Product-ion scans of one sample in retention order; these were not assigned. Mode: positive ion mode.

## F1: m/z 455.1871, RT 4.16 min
115.020 23
142.933 19
184.073 22
243.070 24
271.206 28
293.109 25
348.182 20
371.192 20
376.166 21
377.236 19
390.848 25
395.124 19
413.138 22
455.192 100

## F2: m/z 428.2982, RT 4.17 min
99.107 12
109.099 10
117.067 10
123.081 10
130.123 12
145.053 12
203.123 10
203.152 10
204.126 9
205.161 10
219.137 10
254.207 13
338.167 10
428.299 100

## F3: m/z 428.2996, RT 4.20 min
85.016 37
109.105 28
145.051 33
247.076 31
273.230 28
308.139 37
329.886 27
352.024 29
359.284 29
359.850 39
369.207 33
371.192 32
389.999 31
428.298 100

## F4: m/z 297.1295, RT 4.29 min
153.130 11
157.113 12
225.147 13
239.235 6
245.067 13
246.225 12
247.054 19
259.024 7
273.111 13
283.245 12
295.150 10
297.131 100

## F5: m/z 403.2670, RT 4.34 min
157.086 6
184.890 10
255.062 12
315.085 7
318.885 6
348.873 5
350.184 9
353.168 6
362.051 8
385.164 7
385.227 6
395.662 7
401.219 6
403.267 100

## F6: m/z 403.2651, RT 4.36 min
102.093 10
175.088 8
213.100 10
234.853 11
259.066 9
272.207 6
287.112 12
299.158 10
325.894 8
349.376 9
368.236 6
374.680 7
385.223 10
403.263 100

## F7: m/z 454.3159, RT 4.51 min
99.080 26
109.064 19
117.078 22
121.102 16
161.133 22
227.132 22
265.104 21
275.869 23
277.148 21
293.204 17
372.759 23
396.157 18
431.041 30
454.317 100

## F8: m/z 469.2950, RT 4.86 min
211.148 29
225.156 35
265.094 41
293.174 28
321.257 34
392.479 31
414.302 46
415.301 46
426.254 46
432.307 35
452.259 29
454.294 40
460.287 35
469.296 100

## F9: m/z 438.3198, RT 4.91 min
85.031 11
107.054 12
133.060 11
144.100 16
145.101 8
147.118 9
179.141 8
259.204 8
329.243 8
333.088 12
342.097 9
349.935 8
423.124 10
438.321 100

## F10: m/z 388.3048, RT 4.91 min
85.040 11
95.046 11
193.053 13
264.849 11
275.083 9
275.896 16
293.209 12
309.872 10
311.877 10
341.165 10
355.144 13
370.870 10
374.819 10
388.305 100

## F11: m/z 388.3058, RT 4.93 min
85.018 10
144.107 9
185.150 9
191.175 9
216.876 8
281.037 10
288.112 9
311.212 9
311.247 12
311.282 10
314.870 10
329.228 9
371.372 9
388.305 100

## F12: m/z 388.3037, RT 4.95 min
85.028 12
86.044 7
121.109 7
145.049 6
154.135 7
204.122 6
227.130 7
300.879 6
311.224 12
347.027 7
359.680 7
368.889 8
381.345 7
388.306 100

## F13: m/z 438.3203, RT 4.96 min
99.079 13
100.081 10
135.121 9
144.102 11
151.096 10
157.051 9
163.113 11
179.145 16
277.206 10
331.164 9
366.873 10
379.250 9
423.234 9
438.321 100

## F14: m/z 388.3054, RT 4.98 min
85.029 15
145.043 12
191.182 11
292.904 12
314.843 12
324.196 11
338.382 12
342.070 4
342.918 14
351.150 15
368.048 10
370.831 7
386.307 11
388.304 100

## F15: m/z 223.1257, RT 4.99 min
119.044 22
144.057 31
153.063 26
157.964 45
173.076 23
174.091 47
191.055 22
202.082 19
202.103 55
203.109 30
207.142 28
209.064 31
209.084 23
223.128 100

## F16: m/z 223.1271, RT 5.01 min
115.039 30
132.984 26
154.070 24
157.976 25
173.069 41
185.101 31
200.975 23
201.099 27
201.876 29
202.100 64
203.103 32
206.938 28
209.067 11
223.126 100

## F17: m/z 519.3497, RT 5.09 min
81.071 5
149.057 4
169.106 6
269.179 5
371.372 5
401.184 5
404.497 7
411.803 5
459.487 4
480.498 4
498.502 7
507.496 9
513.191 5
519.351 100

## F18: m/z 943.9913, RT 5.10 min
233.047 17
345.786 18
376.842 14
590.290 31
638.614 16
710.127 19
817.701 24
819.302 16
824.709 13
826.311 29
860.735 20
887.530 19
900.780 17
943.996 100

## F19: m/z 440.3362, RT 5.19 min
99.079 10
131.090 10
147.120 15
179.138 11
251.234 11
261.229 10
267.001 11
279.231 10
368.874 10
395.310 11
413.968 11
438.198 55
438.295 11
440.337 100

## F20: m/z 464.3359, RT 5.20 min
127.110 25
154.122 19
219.175 21
251.168 19
330.045 21
344.313 20
357.997 21
373.316 24
393.822 24
431.335 20
450.942 19
455.211 21
461.735 20
464.336 100

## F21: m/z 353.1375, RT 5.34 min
101.057 9
102.061 5
165.090 6
195.173 8
225.093 8
238.139 10
257.159 6
313.196 8
334.211 5
351.183 5
351.214 8
353.139 100

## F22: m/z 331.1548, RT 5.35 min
111.080 10
148.988 100
149.030 10
149.059 11
150.981 9
167.001 20
192.017 9
223.158 8
227.201 9
268.263 39
269.267 26
270.275 10
329.315 23
331.156 41

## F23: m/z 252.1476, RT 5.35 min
85.067 12
147.070 19
174.044 10
174.090 15
190.991 10
192.110 11
193.100 11
202.099 12
203.111 15
209.068 14
211.959 17
231.122 23
249.085 11
252.146 100

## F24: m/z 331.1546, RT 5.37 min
148.986 100
149.056 10
149.992 10
150.984 31
154.112 10
167.003 14
187.016 10
212.205 11
268.264 23
269.265 16
270.282 11
279.240 18
329.319 25
331.152 43

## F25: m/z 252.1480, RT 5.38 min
97.101 17
145.067 21
164.073 19
173.051 20
174.088 15
176.895 19
191.060 32
202.102 17
203.114 32
209.072 15
217.075 17
231.084 18
231.120 50
252.149 100

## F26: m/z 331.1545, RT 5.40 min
105.035 21
148.897 10
148.988 81
149.060 100
149.992 11
150.063 20
166.997 8
168.002 10
183.175 9
253.221 8
268.262 15
269.274 8
315.124 10
331.157 21

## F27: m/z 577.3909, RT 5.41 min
113.098 5
239.139 5
263.131 5
265.107 7
265.140 7
275.146 5
329.198 5
337.103 26
339.105 5
420.232 5
473.292 4
501.016 6
565.148 5
577.391 100

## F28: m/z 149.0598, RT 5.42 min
105.034 10
149.061 100

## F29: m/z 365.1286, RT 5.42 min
124.112 23
151.006 11
237.120 12
239.132 21
240.127 14
257.140 44
275.152 74
276.125 14
277.183 15
293.120 12
293.161 20
347.124 14
363.194 12
365.130 100

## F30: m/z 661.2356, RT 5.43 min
239.135 22
257.143 23
275.154 27
308.293 20
337.103 19
347.113 22
347.180 21
353.137 83
354.139 26
355.136 18
365.131 19
539.192 16
553.257 18
661.237 100

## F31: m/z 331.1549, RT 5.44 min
105.036 17
142.929 20
148.989 84
149.059 100
149.989 24
150.061 21
150.984 21
167.000 16
258.147 24
268.272 18
269.251 18
329.167 27
329.326 24
331.158 100

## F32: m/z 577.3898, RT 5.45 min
265.104 7
266.143 5
267.155 7
332.209 6
337.102 36
337.138 6
337.182 6
338.109 7
403.245 6
464.259 7
488.190 7
534.665 9
575.114 6
577.391 100

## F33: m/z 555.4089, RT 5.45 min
102.097 28
117.088 24
131.085 32
131.103 100
150.124 30
175.125 25
251.197 24
323.232 30
338.137 26
371.107 23
383.018 23
403.656 38
487.442 32
517.318 34

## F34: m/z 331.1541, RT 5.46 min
105.015 19
147.982 19
148.086 22
148.988 100
149.061 27
150.063 23
150.972 21
150.989 17
166.999 17
268.260 17
269.265 20
284.302 16
329.305 19
331.155 49

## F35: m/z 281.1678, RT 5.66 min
121.100 15
174.091 17
191.058 13
192.064 11
203.114 29
209.070 11
231.086 17
249.094 11
260.118 14
260.144 18
263.130 10
263.900 11
267.112 10
281.168 100

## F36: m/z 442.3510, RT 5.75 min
155.105 15
177.110 20
177.131 17
211.102 22
220.891 17
269.124 16
272.894 15
275.159 18
306.818 15
309.195 16
345.190 15
423.446 20
424.344 17
442.350 100

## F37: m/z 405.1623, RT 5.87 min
117.093 21
131.994 27
224.980 21
230.086 23
241.984 21
277.002 26
287.193 21
290.171 27
292.220 21
329.901 22
334.030 24
350.207 22
369.141 36
405.160 100

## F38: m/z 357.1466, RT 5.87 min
275.076 20
284.802 11
287.163 17
288.921 12
293.208 20
293.843 24
296.292 100
297.302 39
297.679 8
298.304 13
299.699 11
341.331 17
355.160 22
357.151 31

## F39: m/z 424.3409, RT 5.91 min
85.029 25
89.066 11
109.037 10
136.070 12
351.132 14
353.138 11
365.272 10
369.142 28
387.146 17
393.166 13
404.970 11
405.161 24
417.037 14
424.344 100

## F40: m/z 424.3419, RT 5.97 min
145.005 16
175.146 14
245.223 17
258.989 16
322.306 28
329.882 14
351.130 17
352.853 15
375.007 19
387.015 14
397.109 15
405.161 29
405.284 17
424.340 100

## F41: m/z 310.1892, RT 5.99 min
85.100 17
155.038 16
174.091 39
175.091 18
175.130 16
201.090 16
203.111 28
231.087 22
232.139 19
249.099 18
251.907 19
289.134 25
307.141 33
310.190 100

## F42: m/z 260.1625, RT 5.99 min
133.016 10
173.081 8
174.092 16
177.163 9
184.100 8
186.056 10
203.113 23
204.063 7
229.072 15
231.087 6
247.088 7
249.100 9
258.246 6
260.164 100

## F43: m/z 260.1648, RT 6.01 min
83.084 13
114.057 12
145.084 11
167.074 10
173.046 8
183.096 12
203.115 10
209.066 12
213.067 10
222.136 12
243.097 11
247.119 11
247.921 10
260.163 100

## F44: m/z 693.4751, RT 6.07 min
131.113 5
191.066 4
233.081 4
331.244 5
349.186 5
383.149 5
389.252 4
410.330 6
422.047 4
458.067 4
505.354 4
519.697 4
569.241 4
693.478 100

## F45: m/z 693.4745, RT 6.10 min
105.064 13
243.144 9
260.832 15
287.190 10
366.140 10
374.356 13
376.235 12
411.120 9
436.791 10
557.842 11
589.236 12
591.084 10
646.013 10
693.475 100

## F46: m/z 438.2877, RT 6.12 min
117.090 19
175.133 26
263.149 25
273.167 22
273.951 19
287.187 21
289.160 20
294.864 21
383.180 25
427.167 19
435.658 19
435.793 25
436.270 34
438.285 100

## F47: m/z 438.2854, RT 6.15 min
231.099 35
243.163 24
261.170 26
287.025 35
299.833 33
331.212 52
365.145 29
375.240 41
381.166 26
412.677 24
420.179 29
435.269 25
435.774 31
438.285 100

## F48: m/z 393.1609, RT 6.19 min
181.124 21
182.951 19
187.104 19
215.026 21
259.159 24
267.162 17
268.162 38
285.180 28
303.185 100
331.213 37
375.106 18
375.159 22
385.144 22
393.158 99

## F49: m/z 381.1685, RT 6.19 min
152.958 16
182.160 8
191.008 24
219.142 12
221.078 13
232.834 21
253.110 18
263.056 12
322.314 12
357.195 15
379.184 14
379.213 12
379.293 12
381.166 100

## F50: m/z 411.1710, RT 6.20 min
103.073 25
113.066 26
137.132 20
243.156 21
263.043 20
267.161 47
275.962 19
303.184 28
316.837 25
341.205 24
393.159 100
394.137 21
396.201 21
411.170 44

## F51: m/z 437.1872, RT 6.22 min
85.095 23
240.988 23
269.180 27
277.002 36
279.038 25
341.261 23
349.224 25
371.175 25
412.066 34
419.179 53
420.174 29
435.182 22
435.298 42
437.184 100

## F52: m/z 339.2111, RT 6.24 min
174.052 17
176.882 20
203.108 16
209.035 21
222.124 16
232.134 20
252.154 25
261.144 22
275.883 17
289.125 19
301.163 18
320.075 18
337.103 23
339.212 100

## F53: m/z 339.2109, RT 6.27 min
116.974 16
124.126 20
182.093 22
202.106 24
203.110 65
223.135 18
224.177 16
229.070 25
232.134 56
264.133 18
296.295 18
306.136 17
307.143 19
339.212 100

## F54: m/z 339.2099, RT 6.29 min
173.089 20
174.087 19
187.069 19
202.925 20
203.110 43
232.133 34
249.102 21
256.174 17
257.140 27
261.154 17
290.141 17
336.094 19
337.112 23
339.211 100

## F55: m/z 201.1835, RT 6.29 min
103.074 100
107.070 30
115.078 48
117.091 42
125.095 38
131.104 52
157.054 39
159.137 58
181.156 41
189.079 41

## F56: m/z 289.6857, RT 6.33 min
142.087 20
173.051 20
191.058 12
202.102 21
203.111 85
204.123 18
209.069 20
222.986 12
223.063 23
228.124 19
231.081 12
249.101 13
267.108 24
289.687 100

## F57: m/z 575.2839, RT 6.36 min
133.088 10
257.252 13
400.148 12
414.256 14
426.831 9
442.319 13
442.797 11
455.319 23
461.261 10
471.315 12
486.717 9
511.137 11
573.087 11
575.282 100

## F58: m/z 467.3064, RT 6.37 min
117.093 22
139.069 20
176.139 21
216.890 19
291.220 18
387.302 18
392.819 20
413.170 19
418.294 18
435.763 22
452.008 19
460.174 18
465.233 20
467.308 100

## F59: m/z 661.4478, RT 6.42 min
257.012 4
289.161 5
461.235 4
499.383 4
543.384 13
561.401 9
562.404 5
578.376 4
583.436 11
603.412 4
619.402 9
623.541 4
641.481 4
661.450 100

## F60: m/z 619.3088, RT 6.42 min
195.120 10
213.083 10
321.166 10
355.241 10
403.729 12
445.277 9
460.243 11
487.346 10
499.391 11
547.445 11
561.093 11
590.373 11
595.824 13
619.312 100

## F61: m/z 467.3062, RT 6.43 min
89.059 18
198.114 14
208.086 17
233.221 14
253.129 16
272.901 13
310.693 15
323.845 16
360.871 17
385.293 19
436.026 25
437.216 17
464.800 16
467.311 100

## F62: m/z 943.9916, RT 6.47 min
233.069 15
301.208 18
324.297 19
373.163 21
565.361 25
615.719 14
633.371 17
663.343 16
667.658 23
735.311 19
815.709 15
862.653 18
908.465 17
943.987 100

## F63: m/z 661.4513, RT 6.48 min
193.040 16
328.120 24
359.174 17
425.038 12
428.012 14
428.808 12
453.327 18
459.167 24
543.382 19
561.403 23
562.415 15
659.292 12
659.850 17
661.455 100

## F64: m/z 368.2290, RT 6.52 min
90.061 20
174.091 20
189.059 20
195.056 19
203.111 27
209.072 24
214.122 26
232.135 45
233.150 19
249.085 22
264.181 19
307.149 32
347.178 24
368.232 100

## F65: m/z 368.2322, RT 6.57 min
157.125 36
174.087 29
202.102 22
203.107 28
205.120 27
232.133 24
263.130 24
266.956 23
287.123 23
309.149 23
319.188 25
329.175 30
347.178 45
368.232 100

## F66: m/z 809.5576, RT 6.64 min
333.200 4
365.135 6
371.153 4
434.737 6
520.166 6
525.974 8
592.896 9
651.328 4
672.436 5
805.581 5
805.954 8
806.560 5
806.627 4
809.561 100

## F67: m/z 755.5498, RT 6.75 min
97.068 28
99.082 25
101.096 28
115.076 43
157.122 100
158.127 30
175.132 48
176.136 22
215.165 74
216.165 37
273.209 22
349.256 21
752.514 25
755.546 28

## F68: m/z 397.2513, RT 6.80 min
81.039 15
120.140 16
157.121 24
203.089 20
203.114 34
206.143 19
223.125 16
232.133 18
233.178 15
307.142 18
331.244 16
332.147 21
369.234 19
397.254 100

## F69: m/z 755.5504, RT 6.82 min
99.080 24
101.096 10
115.076 11
117.091 6
157.123 100
158.126 7
175.133 11
215.164 44
216.165 8
233.174 14
273.207 12
291.216 8
331.248 7
755.548 9

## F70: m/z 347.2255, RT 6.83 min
133.012 11
151.099 10
173.048 15
187.062 10
203.110 18
231.099 11
249.104 23
255.179 10
261.156 12
289.137 18
307.139 26
318.209 10
329.161 14
347.226 100

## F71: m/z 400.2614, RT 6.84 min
79.006 57
80.951 70
117.999 65
191.066 57
205.885 76
260.912 73
283.258 57
290.130 49
296.298 86
331.660 100
349.204 49
397.696 62
397.757 86
398.253 76

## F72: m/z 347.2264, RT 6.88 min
165.082 4
174.088 6
191.060 5
195.081 3
203.111 26
231.090 9
232.130 8
249.097 4
287.230 4
290.170 4
310.190 4
318.715 5
325.905 4
347.226 100

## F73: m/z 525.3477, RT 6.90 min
117.093 23
139.058 26
177.094 21
191.066 24
215.140 27
215.163 28
273.161 21
285.185 24
387.234 19
390.266 22
509.406 24
510.362 20
523.460 23
525.355 100

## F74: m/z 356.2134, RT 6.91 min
117.090 73
152.153 73
173.152 100
211.026 76
225.889 97
246.053 70
258.124 79
286.107 70
290.160 85
293.007 82
299.189 94
301.888 76
331.294 73
354.318 79

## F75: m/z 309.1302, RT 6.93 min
166.847 6
236.875 5
245.204 8
281.137 8
286.896 6
309.129 100

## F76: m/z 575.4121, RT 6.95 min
114.095 2
133.085 2
297.239 1
371.069 1
377.228 1
439.204 2
439.362 1
452.983 1
503.730 1
546.807 1
556.686 1
564.906 2
572.462 1
575.413 100

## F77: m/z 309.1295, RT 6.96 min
161.100 11
195.120 2
236.872 12
292.057 7
300.917 8
305.971 4
309.130 100

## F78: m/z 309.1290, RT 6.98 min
149.135 11
193.100 13
217.092 10
230.872 7
245.192 7
254.862 7
304.190 7
307.192 6
309.130 100

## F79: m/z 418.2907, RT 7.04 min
81.033 35
81.075 13
99.081 94
101.092 15
115.075 30
117.094 50
118.094 13
157.122 100
158.128 16
175.134 51
215.164 23
233.172 26
291.222 19
371.241 15

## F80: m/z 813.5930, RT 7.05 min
99.081 21
101.096 7
115.077 11
117.092 6
157.123 100
158.126 16
175.132 13
215.164 41
233.175 13
273.206 14
291.218 8
331.252 7
349.256 7
813.594 13

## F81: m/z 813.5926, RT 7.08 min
99.081 35
101.098 9
115.077 17
117.091 12
157.123 100
158.125 14
175.132 18
215.164 44
216.168 11
233.175 21
273.204 18
291.216 12
349.259 11
813.596 9

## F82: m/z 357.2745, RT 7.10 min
101.096 13
115.075 21
115.111 17
117.092 100
117.121 13
118.095 15
133.081 11
173.151 34
175.134 36
176.136 11
233.177 15
234.176 11
291.209 23
355.284 21

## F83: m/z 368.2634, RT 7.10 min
81.033 90
101.096 29
115.112 68
117.091 100
142.953 24
173.151 48
175.107 28
175.134 63
175.165 26
233.181 76
280.087 32
349.262 32
358.134 25
366.141 27

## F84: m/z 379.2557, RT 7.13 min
81.033 14
115.099 15
118.097 16
174.088 17
203.117 17
261.157 17
307.140 22
312.143 14
344.032 14
347.743 18
376.747 44
377.247 51
377.747 14
379.255 100

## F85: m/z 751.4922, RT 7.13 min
214.104 3
251.061 3
260.064 4
264.064 4
276.985 4
385.240 5
386.226 7
386.729 3
447.224 3
466.217 3
599.314 3
600.314 3
698.147 3
751.498 100

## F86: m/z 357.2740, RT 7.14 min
99.075 8
101.095 7
115.078 9
115.112 19
117.092 100
118.095 11
119.099 9
135.133 12
173.153 18
175.130 53
211.174 8
233.173 12
234.178 12
291.182 7

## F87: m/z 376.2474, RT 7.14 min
115.007 7
154.075 12
174.091 11
177.112 7
191.056 14
203.112 22
231.090 16
232.133 9
249.101 10
261.155 8
289.135 14
290.169 7
347.177 15
376.248 100

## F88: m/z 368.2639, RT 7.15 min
77.062 31
97.075 32
99.081 36
101.098 38
115.076 54
115.111 52
117.091 100
117.112 35
118.101 33
173.153 67
175.133 83
214.168 39
313.188 36
349.253 30

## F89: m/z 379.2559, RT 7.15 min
145.067 27
173.052 45
173.154 40
175.157 27
219.186 29
235.109 35
347.179 28
351.170 29
368.247 29
376.749 100
377.251 75
377.301 29
377.751 40
379.259 91

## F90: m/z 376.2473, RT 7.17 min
191.057 9
203.112 18
203.134 13
204.109 9
229.069 9
231.090 21
245.118 12
261.144 11
289.132 16
319.241 11
347.174 12
347.224 10
347.732 12
376.248 100

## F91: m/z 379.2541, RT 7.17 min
146.072 14
203.118 14
263.149 16
267.105 10
289.130 12
308.159 10
312.224 12
328.365 10
363.850 17
376.752 27
377.254 65
377.734 16
377.744 10
379.254 100

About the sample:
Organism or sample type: Homo sapiens
Mass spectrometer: maXis
Time: Week 6
Material: skin swab, armpit
Clinical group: healthy
Method: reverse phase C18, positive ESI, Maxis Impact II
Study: Lululemon clothes study
Accession: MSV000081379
